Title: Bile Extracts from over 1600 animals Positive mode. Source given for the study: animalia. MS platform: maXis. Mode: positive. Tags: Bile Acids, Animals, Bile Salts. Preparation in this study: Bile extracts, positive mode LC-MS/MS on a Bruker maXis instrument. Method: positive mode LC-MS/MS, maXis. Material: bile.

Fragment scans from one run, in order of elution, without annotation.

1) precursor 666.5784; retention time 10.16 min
666.579/100% 664.535/4%
647.603/4% 607.381/4%
602.555/37% 602.506/11%
602.434/4% 602.399/4%
584.552/4% 354.906/4%
326.904/5% 325.208/6%
311.271/6% 294.941/7%
283.875/4% 270.978/9%
270.938/4% 234.928/4%
227.964/4% 226.952/54%
217.052/4% 200.957/14%
158.966/7% 149.994/4%
136.006/4% 135.005/5%

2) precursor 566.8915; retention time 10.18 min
551.555/5% 551.512/4%
550.549/19% 302.305/6%
285.302/4% 284.295/38%
284.244/10% 282.310/4%
282.274/11% 266.280/18%
265.259/6% 264.269/41%
264.235/6% 227.954/6%
226.950/100% 172.982/4%
164.920/5% 158.965/70%
134.985/4%

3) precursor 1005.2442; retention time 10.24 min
1005.251/62% 1003.249/100%
1003.072/7% 1003.002/4%
1002.949/3% 1002.868/2%
1002.727/2% 806.575/2%
780.533/3% 464.882/3%
437.178/2% 430.924/3%
420.884/3% 373.087/2%
362.922/4% 294.938/4%
270.982/4% 227.952/3%
226.949/20% 224.068/2%
218.930/2% 216.923/3%
158.962/3% 134.999/3%

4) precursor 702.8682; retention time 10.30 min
634.593/3% 569.451/4%
430.915/7% 362.927/12%
362.885/3% 359.045/3%
297.975/3% 294.937/6%
227.957/4% 226.954/100%
226.894/5% 225.039/3%
216.918/4% 200.951/3%
199.992/3% 196.121/2%
185.079/6% 184.882/3%
184.073/87% 158.964/28%

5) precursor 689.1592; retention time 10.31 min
689.159/100% 687.614/1%
687.438/1% 686.617/1%
686.441/3% 685.433/3%
432.095/1% 431.092/4%
430.086/2% 420.994/1%
362.023/3% 361.027/6%
360.026/5% 359.025/4%
358.070/1% 357.069/3%
356.069/2% 355.064/3%
344.999/1% 343.015/1%
301.059/2% 300.062/1%
299.058/1% 286.013/1%
285.014/2% 241.092/2%
240.097/2% 239.095/3%
227.040/2% 226.956/3%
226.043/2% 225.042/4%
221.078/1% 216.922/2%
169.054/1% 167.058/3%

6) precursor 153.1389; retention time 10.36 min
153.140/100% 125.109/11%
114.095/3% 111.093/5%
108.083/3%

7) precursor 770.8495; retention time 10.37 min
705.601/4% 704.627/4%
704.563/4% 655.023/3%
635.538/3% 451.259/4%
430.914/7% 430.882/5%
396.921/4% 362.928/17%
336.924/3% 301.198/3%
298.025/4% 294.936/10%
270.969/4% 243.930/3%
227.953/4% 226.952/100%
216.927/5% 177.010/3%
176.028/3% 158.966/19%
135.006/7% 101.072/4%

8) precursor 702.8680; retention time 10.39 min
634.583/3% 569.459/3%
430.907/4% 362.913/7%
362.866/3% 294.935/4%
270.976/4% 246.945/3%
227.961/3% 226.952/100%
226.887/4% 216.923/5%
185.084/5% 184.073/68%
162.053/3% 158.965/22%
143.024/2% 135.001/5%
125.005/2%

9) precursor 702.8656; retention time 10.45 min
569.467/3% 430.915/3%
365.012/2% 362.918/5%
299.112/2% 294.939/5%
244.979/2% 227.961/5%
226.952/100% 226.892/5%
185.079/5% 184.074/68%
176.067/2% 162.046/3%
158.965/31% 125.001/2%

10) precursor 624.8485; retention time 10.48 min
623.035/26% 622.025/100%
621.825/4% 557.969/5%
541.013/6% 540.002/14%
539.760/3% 510.274/3%
496.988/3% 477.984/12%
477.013/3% 475.974/5%
457.996/5% 455.989/3%
421.189/3% 415.973/4%
413.958/4% 393.972/6%
331.944/3% 290.937/3%
287.040/3% 245.935/3%
226.950/36% 226.912/3%
221.053/3% 218.919/7%
218.897/3% 217.089/3%
216.961/3% 216.924/30%
200.923/3% 164.920/3%
158.965/15% 149.025/4%
148.936/4% 135.005/4%

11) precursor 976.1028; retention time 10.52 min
976.105/20% 974.094/21%
973.097/11% 905.755/5%
872.154/7% 871.164/7%
839.677/7% 839.545/6%
838.661/11% 838.595/8%
837.671/26% 836.663/31%
780.556/7% 725.531/6%
721.491/7% 651.858/7%
550.934/5% 498.907/15%
484.937/5% 434.881/6%
431.938/7% 430.908/33%
424.957/6% 404.911/5%
363.936/7% 362.927/47%
294.933/12% 294.894/6%
270.977/17% 226.949/100%
226.877/6% 216.922/14%
202.992/6% 200.949/9%
191.011/6% 158.970/13%

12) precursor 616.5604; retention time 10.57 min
616.554/100% 264.260/14%
264.201/4% 254.236/6%
252.266/5% 236.243/10%
236.218/6% 231.097/4%
226.943/7% 218.923/5%
216.920/15% 206.876/4%

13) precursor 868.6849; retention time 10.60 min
868.675/100% 597.509/6%
498.927/5% 473.276/5%
460.959/4% 392.894/5%
390.949/7% 362.924/8%
317.022/4% 270.976/12%
260.949/6% 226.948/27%
218.900/6% 200.951/10%
158.965/15% 135.004/11%

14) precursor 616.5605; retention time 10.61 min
616.559/100% 614.522/1%
613.483/1% 338.287/1%
282.290/2% 270.988/1%
264.264/8% 252.277/1%
236.228/6% 226.950/2%
218.919/1% 216.918/1%
215.124/1% 175.033/1%
158.965/3% 107.090/1%

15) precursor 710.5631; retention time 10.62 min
708.569/3% 644.578/12%
643.579/43% 643.458/3%
642.574/100% 642.392/3%
642.321/3% 538.816/3%
339.004/3% 328.230/3%
312.992/3% 234.921/3%
226.943/3% 200.952/7%
175.964/3% 175.033/3%
158.973/4% 134.996/4%

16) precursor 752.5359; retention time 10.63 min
713.381/3% 712.381/15%
712.296/3% 711.387/40%
710.384/36% 709.378/58%
693.354/5% 618.560/8%
617.562/54% 617.467/3%
617.367/2% 616.561/100%
550.479/2% 490.130/3%
226.949/7% 218.918/4%
216.921/4% 200.947/3%
158.964/8%

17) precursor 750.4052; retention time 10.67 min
750.409/4% 713.377/2%
712.380/14% 711.378/49%
710.385/43% 710.270/5%
709.377/100% 709.217/5%
693.355/3% 617.558/7%
616.562/24% 226.948/3%

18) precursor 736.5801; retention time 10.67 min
670.599/12% 670.495/3%
669.592/43% 669.469/3%
668.593/100% 668.458/4%
270.978/6% 226.952/12%
135.004/2%

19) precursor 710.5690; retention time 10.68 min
708.602/4% 644.578/16%
643.580/48% 643.462/11%
643.361/5% 642.574/100%
510.272/6% 449.248/5%
336.924/5% 283.256/4%
247.207/4% 239.014/4%
233.090/5% 226.953/15%
200.947/6% 158.967/5%
158.946/5%

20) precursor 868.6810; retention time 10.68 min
868.688/100% 781.550/3%
670.624/3% 668.586/15%
668.531/8% 597.483/5%
461.188/4% 362.938/5%
323.062/4% 270.972/3%
226.952/59% 218.931/4%
218.906/3% 158.966/51%

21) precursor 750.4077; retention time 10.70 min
750.397/3% 713.359/2%
712.383/16% 711.378/55%
711.227/2% 710.382/49%
710.227/2% 709.379/100%
709.173/2% 695.354/2%
693.355/3% 617.566/7%
616.564/13% 270.969/2%
226.943/2%

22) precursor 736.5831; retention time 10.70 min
670.596/12% 669.596/42%
669.420/3% 668.593/100%
668.425/3% 270.970/3%
226.952/6% 158.965/2%
135.004/3%

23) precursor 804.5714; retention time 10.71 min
670.601/9% 670.516/4%
669.600/56% 669.536/18%
668.594/100% 668.454/4%
623.512/5% 602.558/2%
597.478/4% 270.972/3%
226.948/9% 220.086/2%
158.965/5% 158.948/2%
146.980/6%

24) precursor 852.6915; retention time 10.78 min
852.689/100% 850.673/26%
850.579/6% 850.481/3%
781.548/4% 721.460/2%
668.620/2% 597.477/4%
545.847/2% 542.488/3%
512.334/3% 450.140/2%
446.982/2% 362.931/3%
362.883/3% 336.925/2%
312.028/3% 232.908/3%
226.952/9% 216.921/2%
158.971/5% 146.982/3%
135.124/3% 107.962/4%

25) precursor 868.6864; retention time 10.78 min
868.685/100% 669.554/3%
668.600/9% 510.275/3%
362.913/4% 328.962/3%
270.981/10% 227.955/4%
226.952/36% 216.915/3%
162.860/2% 158.966/24%
158.940/5% 146.979/3%

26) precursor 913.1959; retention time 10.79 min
850.673/6% 781.573/6%
780.544/7% 643.578/6%
642.576/19% 435.010/3%
362.923/4% 358.060/3%
357.068/5% 356.075/5%
355.071/11% 294.938/7%
270.974/8% 234.937/3%
226.951/100% 226.885/3%
225.058/4% 158.962/44%
135.006/4% 132.990/3%

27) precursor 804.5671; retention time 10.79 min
747.493/4% 672.511/3%
670.601/9% 669.601/47%
668.595/100% 668.467/8%
668.399/5% 624.364/3%
623.500/5% 528.799/3%
336.917/4% 323.165/3%
270.973/11% 226.954/19%
200.957/5% 184.076/3%
176.068/3% 158.963/8%
146.980/9%

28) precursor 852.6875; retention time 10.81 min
852.687/100% 851.127/3%
850.675/51% 850.514/3%
781.547/5% 718.627/6%
667.142/3% 647.273/3%
642.591/3% 633.507/3%
625.490/3% 597.496/4%
510.276/6% 392.890/3%
380.903/3% 312.051/3%
243.934/3% 242.939/4%
226.951/13% 200.957/3%
159.967/4% 158.972/5%
135.013/3% 104.099/3%

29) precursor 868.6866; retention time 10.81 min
868.688/100% 865.904/3%
797.542/3% 669.575/3%
668.596/14% 668.545/4%
469.077/3% 362.920/5%
270.982/6% 226.949/28%
218.866/3% 202.950/3%
200.967/3% 158.964/13%
134.998/4%

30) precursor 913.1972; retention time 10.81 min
913.199/55% 850.678/5%
850.634/5% 781.562/7%
781.163/4% 780.557/9%
687.601/4% 643.567/12%
642.572/23% 502.871/4%
438.910/4% 373.103/5%
368.983/4% 357.057/5%
356.079/4% 356.042/6%
336.922/7% 308.940/4%
294.938/9% 294.876/4%
236.983/4% 228.956/6%
226.951/100% 216.920/4%
158.964/34% 146.979/4%

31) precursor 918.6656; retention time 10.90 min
916.197/3% 854.701/3%
853.691/18% 853.637/5%
852.683/35% 852.600/8%
852.529/5% 851.662/51%
851.556/6% 851.519/5%
850.672/100% 850.476/7%
850.409/3% 849.831/3%
848.667/3% 780.548/3%
721.502/3% 644.594/3%
597.510/3% 583.457/3%
575.503/2% 512.809/2%
510.259/3% 507.929/3%
507.305/3% 506.305/4%
498.918/3% 465.207/3%
232.913/2% 226.950/16%
200.951/4% 158.957/4%
134.998/5%

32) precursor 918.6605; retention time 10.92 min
873.673/4% 872.655/3%
853.684/11% 853.607/4%
852.681/28% 852.569/3%
851.676/52% 851.533/3%
850.673/100% 850.509/8%
850.391/2% 781.556/3%
780.532/4% 642.581/3%
597.462/5% 372.975/2%
327.169/2% 270.964/3%
226.953/22% 189.011/2%
146.983/3%

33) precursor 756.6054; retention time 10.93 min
712.380/3% 710.604/5%
692.614/3% 691.356/3%
690.633/9% 689.617/58%
689.508/4% 689.474/4%
688.620/100% 688.461/10%
686.602/7% 619.502/6%
349.196/3% 325.344/3%
289.108/3% 270.982/5%
270.912/3% 226.951/8%
216.921/4% 200.948/5%
189.993/3% 185.066/3%
184.073/40% 135.002/5%

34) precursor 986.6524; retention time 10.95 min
983.690/2% 919.387/3%
872.615/2% 853.728/6%
853.671/5% 852.679/16%
851.678/38% 851.510/3%
851.451/4% 850.677/100%
850.515/5% 850.436/4%
848.541/3% 781.560/4%
780.571/6% 775.846/2%
722.473/3% 721.500/5%
715.658/3% 662.603/4%
430.902/2% 362.918/4%
226.949/20% 216.927/3%
200.960/3% 200.939/2%
158.960/8% 146.985/3%

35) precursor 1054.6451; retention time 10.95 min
873.660/13% 873.619/12%
872.660/14% 853.700/12%
853.624/5% 852.665/30%
851.694/42% 851.666/38%
850.674/100% 781.553/7%
780.504/6% 580.831/5%
549.250/6% 506.258/6%
399.970/7% 294.939/7%
226.948/27% 216.924/7%
158.971/9% 134.998/6%

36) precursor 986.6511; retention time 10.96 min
853.690/13% 852.686/23%
852.592/5% 852.520/3%
851.674/68% 851.540/5%
851.474/4% 850.674/100%
850.496/6% 850.360/3%
781.549/3% 646.265/3%
642.624/3% 463.196/3%
448.936/3% 362.921/3%
270.962/3% 226.952/30%
158.959/5% 146.987/4%

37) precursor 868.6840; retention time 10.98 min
868.686/100% 866.645/4%
668.613/6% 663.614/6%
662.583/12% 630.541/4%
532.900/7% 362.923/5%
360.944/4% 270.978/10%
227.946/6% 226.954/67%
225.112/5% 220.046/5%
158.964/33%

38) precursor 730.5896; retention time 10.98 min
728.462/4% 727.591/4%
727.491/6% 686.436/5%
686.404/4% 664.609/11%
663.601/33% 662.606/100%
661.635/4% 660.579/9%
660.514/5% 638.616/3%
325.209/4% 256.906/4%
244.992/4% 234.929/5%
226.954/9% 218.922/6%
200.969/4% 187.001/4%
158.965/6%

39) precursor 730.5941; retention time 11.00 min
728.506/4% 727.585/5%
727.468/6% 686.445/8%
685.471/4% 664.617/12%
664.579/10% 663.609/37%
663.544/10% 663.456/4%
662.609/100% 662.422/5%
661.602/4% 660.588/11%
597.492/5% 459.176/4%
392.892/4% 319.034/4%
226.949/10% 146.982/4%

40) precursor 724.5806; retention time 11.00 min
721.469/3% 686.503/3%
686.451/6% 685.443/21%
685.287/4% 666.482/9%
660.580/5% 658.604/11%
657.592/44% 657.530/11%
657.475/4% 657.401/4%
656.596/100% 656.432/7%
656.362/4% 543.495/5%
543.432/3% 542.484/14%
451.258/3% 383.157/3%
315.000/5% 270.984/4%
244.959/3% 226.950/6%
158.970/3%
